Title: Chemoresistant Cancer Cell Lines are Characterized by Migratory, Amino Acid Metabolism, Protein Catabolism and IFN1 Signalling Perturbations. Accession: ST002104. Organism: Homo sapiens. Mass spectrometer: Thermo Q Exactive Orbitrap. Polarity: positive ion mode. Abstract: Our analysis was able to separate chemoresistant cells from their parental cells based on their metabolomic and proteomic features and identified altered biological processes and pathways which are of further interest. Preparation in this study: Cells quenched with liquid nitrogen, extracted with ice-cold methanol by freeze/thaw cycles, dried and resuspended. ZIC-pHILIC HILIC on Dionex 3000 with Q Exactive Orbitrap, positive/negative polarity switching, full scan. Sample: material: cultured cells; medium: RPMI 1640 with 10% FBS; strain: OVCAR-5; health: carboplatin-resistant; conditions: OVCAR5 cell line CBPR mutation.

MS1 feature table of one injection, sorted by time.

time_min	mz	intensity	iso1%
15.59	980.7260	1.8e6	-
15.59	458.7958	1.7e6	-
15.59	728.7799	1.6e6	-
15.59	952.7048	1.6e6	-
15.59	748.7649	1.6e6	-
15.59	750.7617	1.5e6	-
15.59	418.8736	1.3e6	-
15.59	832.7469	1.3e6	-
15.59	896.7429	1.2e6	-
15.59	954.7026	1.2e6	-
15.59	834.7464	9.3e5	-
15.59	686.7638	9.1e5	-
15.59	806.7218	8.5e5	-
15.59	250.9095	7.7e5	-
15.59	808.7216	7.5e5	-
15.59	562.7634	6.7e5	-
15.59	604.7794	6.3e5	-
15.59	394.8225	6.0e5	-
15.60	272.8912	3.3e6	-
15.60	752.8064	3.2e6	-
15.60	356.8734	3.2e6	-
15.60	438.8328	2.8e6	-
15.60	400.8373	2.5e6	-
15.60	524.8394	2.3e6	-
15.60	504.8050	2.1e6	-
15.60	894.7464	2.1e6	-
15.60	544.8276	2.0e6	-
15.60	586.8397	2.0e6	-
15.60	978.7295	1.9e6	-
15.60	440.8570	1.8e6	-
15.60	754.8024	1.7e6	-
15.60	608.8205	1.7e6	-
15.60	462.8388	1.7e6	-
15.60	378.8555	1.6e6	-
15.60	482.8235	1.6e6	-
15.60	1062.7164	1.5e6	-
15.60	602.7829	9.7e5	-
15.60	440.8298	9.3e5	-
15.60	209.9788	9.3e5	-
15.60	1168.6728	7.8e5	-
